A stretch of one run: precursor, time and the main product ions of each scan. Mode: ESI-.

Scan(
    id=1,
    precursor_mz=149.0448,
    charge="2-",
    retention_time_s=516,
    mz=[58.9350,59.0126,70.3617,71.0125,73.0281,73.4332,75.0078,76.6108,76.6155,76.6204,76.6248,76.6357,76.6557,76.9101,80.1044,83.7864,87.0078,87.6988,87.7280,89.0234,91.9229,91.9550,103.0396,106.5940,112.3381,131.0338,149.0450,155.3549],
    intensity=[2.2,4.3,2.2,11.6,8.0,2.4,18.6,3.1,2.6,2.3,2.6,2.5,2.9,2.3,3.0,3.2,3.8,2.3,2.1,57.3,2.1,3.1,2.6,2.1,2.1,13.8,100.0,2.1]
)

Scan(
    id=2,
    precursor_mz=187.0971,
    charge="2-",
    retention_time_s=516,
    mz=[97.0642,125.0964,187.0973],
    intensity=[4.2,86.7,100.0]
)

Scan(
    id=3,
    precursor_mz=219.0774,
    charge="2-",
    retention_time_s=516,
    mz=[72.0077,74.0238,86.0237,92.0494,130.0653,131.0359,131.0463,132.0446,144.0447,157.0765,158.0604,175.0718,201.0660,219.0777],
    intensity=[6.0,11.5,31.6,3.1,6.6,11.4,12.8,34.1,30.3,100.0,10.7,5.3,5.9,78.2]
)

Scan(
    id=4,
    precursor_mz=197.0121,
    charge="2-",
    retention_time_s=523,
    mz=[80.9642,197.0124],
    intensity=[100.0,58.2]
)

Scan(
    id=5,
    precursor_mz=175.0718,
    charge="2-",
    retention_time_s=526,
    mz=[86.0601,132.0658,175.0722],
    intensity=[10.4,100.0,4.3]
)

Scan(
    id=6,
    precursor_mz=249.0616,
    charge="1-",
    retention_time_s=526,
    mz=[87.0078,171.0294,189.0401,249.0619],
    intensity=[100.0,18.7,32.3,26.0]
)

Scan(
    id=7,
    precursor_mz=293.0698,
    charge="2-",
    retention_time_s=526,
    mz=[57.0336,59.0127,76.8060,76.8109,76.8567,83.0128,83.9988,85.0282,89.0228,91.0390,111.0079,129.0366,133.0690,143.0342,144.0236,156.0238,157.0313,157.0490,165.0294,170.0213,175.0599,179.0260,183.0098,203.0547,211.0532,229.0357,247.0459,313.0566],
    intensity=[16.9,36.8,3.7,3.7,3.4,65.9,3.5,8.2,4.7,24.8,91.7,85.3,4.3,100.0,10.5,29.0,17.9,5.3,93.0,25.1,3.7,14.0,4.4,11.7,31.1,26.3,5.0,4.1]
)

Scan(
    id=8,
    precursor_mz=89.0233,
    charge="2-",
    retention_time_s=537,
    mz=[58.3566,58.9361,59.0127,67.6222,70.6024,71.0126,73.5221,73.5731,73.6018,76.6306,76.7252,76.8304,76.8811,80.5835,89.0234,91.9123,96.2237,96.8081,107.8794,108.0204],
    intensity=[1.2,1.6,1.4,1.4,1.3,2.1,1.4,1.7,1.3,1.4,1.9,1.4,1.6,1.4,100.0,1.3,1.7,1.3,1.8,1.4]
)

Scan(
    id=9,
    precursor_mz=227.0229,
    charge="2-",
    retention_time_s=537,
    mz=[79.9563,80.9641,115.0391,127.0392,145.0498,155.3171,209.0131,227.0231],
    intensity=[5.8,61.0,8.3,5.0,2.7,1.9,4.2,100.0]
)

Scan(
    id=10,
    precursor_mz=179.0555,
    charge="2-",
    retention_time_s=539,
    mz=[59.0126,69.0333,72.9918,73.0285,75.0077,111.0076,135.0442,161.0451,179.0558],
    intensity=[4.0,3.1,3.2,5.3,52.6,3.0,5.4,15.7,100.0]
)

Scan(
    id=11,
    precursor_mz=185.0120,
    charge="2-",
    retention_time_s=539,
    mz=[79.9563,80.9642,94.9800,106.9799,124.9908,136.9905,185.0123],
    intensity=[17.4,3.6,2.4,20.1,2.9,4.8,100.0]
)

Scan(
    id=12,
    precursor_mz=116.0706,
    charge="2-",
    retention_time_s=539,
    mz=[65.0090,65.5834,70.6928,71.6165,73.1155,76.3335,76.3516,76.4055,76.4098,79.7094,79.8402,79.8719,83.4300,83.4370,83.5118,83.5462,87.3830,91.6584,96.1744,107.8709,116.0708],
    intensity=[1.5,1.5,2.6,1.6,1.8,2.4,2.0,2.9,2.1,2.0,3.8,2.1,2.2,1.8,2.0,1.9,1.8,2.0,1.8,2.3,100.0]
)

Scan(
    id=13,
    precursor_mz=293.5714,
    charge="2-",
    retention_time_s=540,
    mz=[57.0332,59.0128,83.0129,84.0156,91.0391,107.8763,111.0079,112.0108,112.9871,129.0367,129.5385,143.0341,143.5359,144.0235,156.0233,156.5253,157.0310,157.5335,165.0296,165.5312,170.5227,179.5280,192.5170,211.0530,211.5553,229.0353,230.0389,300.3222],
    intensity=[18.8,40.1,91.1,20.2,33.4,6.1,100.0,29.8,5.9,52.4,63.8,63.4,93.9,5.9,17.2,15.5,7.0,13.9,53.3,70.3,17.3,7.1,13.0,15.1,33.3,23.8,15.1,11.4]
)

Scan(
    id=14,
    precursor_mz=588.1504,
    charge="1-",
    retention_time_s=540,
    mz=[57.0335,59.0128,60.0158,65.0022,83.0128,84.0161,111.0078,112.0110,112.9871,136.9872,137.9908,175.0608,176.0643,203.0551,204.0593,205.0356,206.0392,229.0095,229.0356,230.0390,247.0473,339.0935,340.0970,588.1514],
    intensity=[7.6,28.5,3.7,8.8,19.2,3.5,36.2,11.6,7.6,7.0,1.6,21.5,9.0,8.5,4.0,7.2,4.4,1.7,50.6,43.6,3.0,8.8,13.7,100.0]
)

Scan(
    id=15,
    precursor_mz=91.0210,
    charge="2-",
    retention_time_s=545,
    mz=[59.0127,59.9662,74.9897,75.9613,91.0210,93.0003],
    intensity=[5.0,12.9,100.0,4.8,16.4,67.7]
)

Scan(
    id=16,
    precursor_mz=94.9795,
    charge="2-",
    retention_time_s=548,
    mz=[76.9690,94.9796],
    intensity=[100.0,39.6]
)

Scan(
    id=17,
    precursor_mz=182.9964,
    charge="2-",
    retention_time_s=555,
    mz=[71.0123,79.9563,80.9642,83.0123,101.0234,106.9800,152.9857,182.9966],
    intensity=[2.1,7.0,55.0,2.3,12.5,4.1,15.7,100.0]
)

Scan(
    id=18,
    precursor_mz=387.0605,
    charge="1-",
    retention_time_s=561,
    mz=[59.0128,71.0128,80.9642,89.0236,101.0236,113.0232,119.0341,125.0230,143.0338,179.0554,206.9970,300.3296,305.0893,387.0612],
    intensity=[9.3,4.2,32.6,6.2,3.5,2.3,4.8,2.1,2.0,4.4,2.1,2.5,1.6,100.0]
)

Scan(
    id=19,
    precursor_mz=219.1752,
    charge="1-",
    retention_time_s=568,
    mz=[77.0316,101.0713,133.0654,203.1447,219.1755],
    intensity=[0.7,0.7,0.6,0.6,100.0]
)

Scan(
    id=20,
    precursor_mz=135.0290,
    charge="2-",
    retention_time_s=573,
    mz=[59.0125,72.9921,75.0077,117.0182,135.0292],
    intensity=[8.2,12.4,100.0,12.4,85.3]
)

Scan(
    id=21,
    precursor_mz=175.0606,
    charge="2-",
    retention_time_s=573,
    mz=[85.0649,113.0599,115.0391,131.0453,131.0703,145.0610,157.0500,175.0605],
    intensity=[25.3,21.2,59.0,1.8,5.9,7.6,10.6,100.0]
)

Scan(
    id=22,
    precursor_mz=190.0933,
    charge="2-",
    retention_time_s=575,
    mz=[71.0120,75.0118,77.1296,80.5805,96.2252,99.0541,102.0554,107.8816,127.0763,133.3595,146.0453,155.5588,172.0699,190.0935],
    intensity=[1.2,8.9,1.2,1.1,1.4,10.6,5.9,1.2,13.1,1.2,16.3,1.4,37.1,100.0]
)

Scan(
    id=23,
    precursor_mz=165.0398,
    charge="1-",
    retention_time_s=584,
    mz=[57.0331,59.0128,71.0124,72.9921,75.0077,85.0281,87.0072,111.0073,121.0281,129.0185,147.0292,149.0079,165.0399],
    intensity=[2.1,7.8,1.8,3.1,49.0,1.8,2.9,1.8,1.8,4.5,14.9,2.4,100.0]
)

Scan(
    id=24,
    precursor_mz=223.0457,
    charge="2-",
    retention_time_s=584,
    mz=[59.0128,72.9919,87.0077,91.0386,103.0027,112.9871,130.9978,223.0462],
    intensity=[100.0,8.0,24.7,3.3,68.9,30.8,10.4,47.0]
)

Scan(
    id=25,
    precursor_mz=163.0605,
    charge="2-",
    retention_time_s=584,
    mz=[54.1291,58.9375,59.0127,71.0126,76.1269,77.9452,79.4738,79.7127,83.0492,83.2076,85.0283,86.9691,87.0441,99.0441,103.0026,107.8831,115.0392,119.0494,131.0343,145.0501,163.0606,184.4854],
    intensity=[2.7,2.5,27.3,7.1,2.4,2.4,2.3,2.4,71.6,2.6,7.8,2.6,47.8,3.6,2.7,2.7,60.0,2.4,2.9,75.2,100.0,2.7]
)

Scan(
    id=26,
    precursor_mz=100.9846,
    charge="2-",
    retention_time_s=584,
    mz=[54.1296,56.9947,60.9921,62.7015,72.9332,74.1315,76.1288,79.6824,86.3686,89.2273,96.2305,107.8828],
    intensity=[6.6,100.0,57.8,4.4,4.4,4.1,4.8,5.3,6.1,6.8,6.4,4.7]
)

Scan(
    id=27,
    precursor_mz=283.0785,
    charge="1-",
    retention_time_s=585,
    mz=[61.9873],
    intensity=[100.0]
)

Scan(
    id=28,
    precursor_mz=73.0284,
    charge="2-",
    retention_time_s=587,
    mz=[54.1253,57.7788,73.0285,76.8562,86.3583,86.3634],
    intensity=[1.1,0.9,100.0,1.2,1.0,1.1]
)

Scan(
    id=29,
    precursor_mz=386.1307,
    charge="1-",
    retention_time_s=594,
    mz=[59.0127,75.0078,165.0399],
    intensity=[3.0,12.9,100.0]
)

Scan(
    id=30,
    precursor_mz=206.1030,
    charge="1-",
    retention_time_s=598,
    mz=[60.9920,85.0284,114.0547,144.1024],
    intensity=[100.0,9.5,4.9,8.2]
)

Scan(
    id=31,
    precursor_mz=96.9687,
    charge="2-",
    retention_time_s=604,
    mz=[60.9920,63.3605,64.4110,70.6382,73.5854,76.8410,76.9687,78.9656,84.0487,86.3612,87.9099,99.1667,106.8413,107.8760,110.8701],
    intensity=[73.0,5.4,5.8,6.4,5.6,8.2,34.5,100.0,9.1,7.1,7.2,6.0,8.4,9.9,7.2]
)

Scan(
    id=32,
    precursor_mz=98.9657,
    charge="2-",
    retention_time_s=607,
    mz=[53.4392,60.9920,64.4174,70.5682,70.5724,73.5408,73.5674,73.6040,73.6453,76.8011,76.8400,84.0109,84.0323,84.2263,86.3669,92.1795,92.2075,96.2295,101.0975,107.8703,107.8846],
    intensity=[13.9,100.0,14.7,13.0,15.8,13.6,16.2,13.5,12.4,18.8,18.0,19.8,14.3,12.6,14.8,14.5,15.6,17.2,13.3,14.8,20.6]
)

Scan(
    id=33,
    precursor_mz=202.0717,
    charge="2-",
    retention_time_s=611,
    mz=[72.0444,73.0284,100.0393,102.0551,114.0915,128.0345,140.0711,146.0454,158.0816,184.0609,202.0717],
    intensity=[14.5,50.9,7.2,44.7,14.9,88.9,4.8,8.9,51.0,41.6,100.0]
)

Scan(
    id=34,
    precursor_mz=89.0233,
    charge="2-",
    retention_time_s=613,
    mz=[58.9342,67.1860,70.2628,70.5078,70.5644,70.6006,70.6965,71.0124,73.6377,73.6422,76.6953,76.7660,76.8053,76.8504,80.2308,89.0234,93.0745,96.2261],
    intensity=[1.2,1.2,1.3,1.2,1.2,1.3,1.5,1.5,1.2,1.3,1.5,1.4,1.9,1.9,1.7,100.0,1.3,1.6]
)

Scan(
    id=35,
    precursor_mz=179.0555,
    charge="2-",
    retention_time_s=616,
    mz=[57.0334,59.0128,71.0128,72.9918,81.0334,83.0129,85.0285,89.0235,97.0285,101.0233,131.0342,161.0450,179.0558],
    intensity=[1.8,16.2,7.5,1.3,1.8,2.8,14.2,10.9,5.4,1.7,11.9,41.1,100.0]
)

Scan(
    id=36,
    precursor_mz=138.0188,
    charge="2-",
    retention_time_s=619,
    mz=[66.0337,94.0289,138.0190],
    intensity=[6.9,100.0,27.1]
)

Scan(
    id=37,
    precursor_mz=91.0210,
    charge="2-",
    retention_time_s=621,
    mz=[59.0126,59.9662,74.9898,75.9612,91.0211,93.0003],
    intensity=[4.2,10.3,100.0,4.3,14.7,64.6]
)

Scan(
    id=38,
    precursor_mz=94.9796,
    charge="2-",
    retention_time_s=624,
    mz=[76.9690,94.9796],
    intensity=[100.0,40.4]
)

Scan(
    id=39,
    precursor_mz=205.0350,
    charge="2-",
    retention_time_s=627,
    mz=[67.0178,87.0078,111.0079,143.0343,205.0352],
    intensity=[3.2,35.8,100.0,19.2,9.7]
)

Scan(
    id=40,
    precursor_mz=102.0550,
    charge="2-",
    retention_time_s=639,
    mz=[52.7061,58.9370,63.7304,70.4503,70.6955,73.0285,73.3645,76.6398,76.6449,76.9587,83.7867,84.1486,96.8996,102.0552,107.8783],
    intensity=[3.5,4.7,3.2,5.0,5.8,55.2,3.5,4.8,4.2,6.2,4.7,4.5,4.1,100.0,6.0]
)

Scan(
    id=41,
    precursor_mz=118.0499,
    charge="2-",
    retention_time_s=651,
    mz=[70.6983,72.0080,74.0237,76.6493,76.6537,76.7678,77.9465,80.0117,80.0682,80.0734,83.6300,83.6898,87.5346,96.2276,96.4639,107.8838,118.0501,133.1763],
    intensity=[3.6,65.9,100.0,3.5,4.4,3.1,3.9,3.8,3.1,3.1,3.5,3.9,3.3,3.2,3.2,4.5,37.5,4.0]
)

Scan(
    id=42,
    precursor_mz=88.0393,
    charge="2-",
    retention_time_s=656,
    mz=[50.2147,58.9387,70.6996,70.8766,72.6977,75.8600,75.9190,75.9753,77.9463,82.9112,82.9442,82.9677,82.9734,83.0226,83.0378,83.0590,88.0394,95.5495,96.2297,100.3872,105.6020,107.8840],
    intensity=[1.2,1.5,1.7,1.2,1.6,1.5,1.6,2.4,2.4,1.6,1.8,2.4,1.5,1.4,1.7,1.6,100.0,1.5,2.1,1.7,1.8,1.8]
)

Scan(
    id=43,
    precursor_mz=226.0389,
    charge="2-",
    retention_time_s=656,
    mz=[80.9642,114.0552,208.0281,226.0392],
    intensity=[100.0,5.0,3.8,92.1]
)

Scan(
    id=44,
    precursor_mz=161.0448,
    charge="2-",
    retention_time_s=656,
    mz=[71.0123,71.0491,73.0280,85.0283,87.0073,99.0442,101.0234,113.0229,117.0540,143.0340,161.0450],
    intensity=[4.4,24.8,5.2,2.1,6.9,32.4,70.2,2.1,5.9,13.6,100.0]
)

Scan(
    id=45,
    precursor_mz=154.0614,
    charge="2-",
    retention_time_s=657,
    mz=[66.0334,67.0288,72.0077,76.6751,76.7281,76.7818,76.7863,80.0372,81.0445,83.8667,83.8994,93.0448,107.8729,108.0557,109.0399,110.0715,133.0407,133.0511,136.0510,137.0349,154.0616],
    intensity=[2.2,3.9,3.1,1.0,0.9,0.9,0.9,4.4,3.7,0.8,0.8,26.2,0.9,2.9,1.4,7.6,0.9,0.9,5.3,21.8,100.0]
)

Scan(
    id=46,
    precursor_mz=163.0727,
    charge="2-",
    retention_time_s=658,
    mz=[59.0127,71.0126,72.0333,75.0119,77.0261,84.1882,85.0282,86.0444,86.3605,87.0525,100.0556,107.8767,116.0507,116.0639,118.0794,143.0345,145.0492,145.0624,155.4800,163.0730],
    intensity=[1.1,3.1,4.4,4.2,0.8,0.8,0.9,4.2,1.0,4.0,25.9,0.8,1.2,3.1,6.5,2.8,19.7,4.9,0.9,100.0]
)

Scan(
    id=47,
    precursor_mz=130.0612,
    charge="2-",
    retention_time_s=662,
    mz=[88.0394],
    intensity=[100.0]
)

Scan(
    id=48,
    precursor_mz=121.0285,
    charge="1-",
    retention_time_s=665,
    mz=[58.9380,70.0976,79.8830,101.0739,107.8829,121.0286],
    intensity=[7.0,4.2,4.7,4.6,6.9,100.0]
)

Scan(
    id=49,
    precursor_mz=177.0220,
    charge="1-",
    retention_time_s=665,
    mz=[105.0006],
    intensity=[100.0]
)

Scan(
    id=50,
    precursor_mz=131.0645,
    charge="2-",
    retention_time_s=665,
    mz=[51.2858,57.3526,58.9366,59.2656,70.7223,74.1885,76.8067,77.9434,78.0167,83.6468,86.3642,87.0435,88.0393,89.0427,89.2027,96.2261,121.7869,133.2557,138.5658],
    intensity=[3.4,3.7,3.3,3.3,4.3,3.1,4.0,5.4,3.5,3.6,4.8,15.0,56.7,100.0,4.5,5.9,4.7,5.8,3.9]
)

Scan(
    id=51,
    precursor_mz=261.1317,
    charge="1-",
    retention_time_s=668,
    mz=[88.0394,130.0613],
    intensity=[100.0,61.8]
)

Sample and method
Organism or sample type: Homo sapiens
MS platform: Thermo Q Exactive HF hybrid Orbitrap
Preparation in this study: Stool polar metabolite extraction at 10 mg/mL; HILIC (SeQuant ZIC-pHILIC) LC-MS/MS on Thermo Q Exactive HF with data-dependent acquisition.
Material: feces
Clinical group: not peanut allergic (tolerant)
Time: infancy
Sample: chromatography: HILIC; SeQuant ZIC-pHILIC (150 x 2.1 mm,5um); allergic infant: Tolerant infant
Study: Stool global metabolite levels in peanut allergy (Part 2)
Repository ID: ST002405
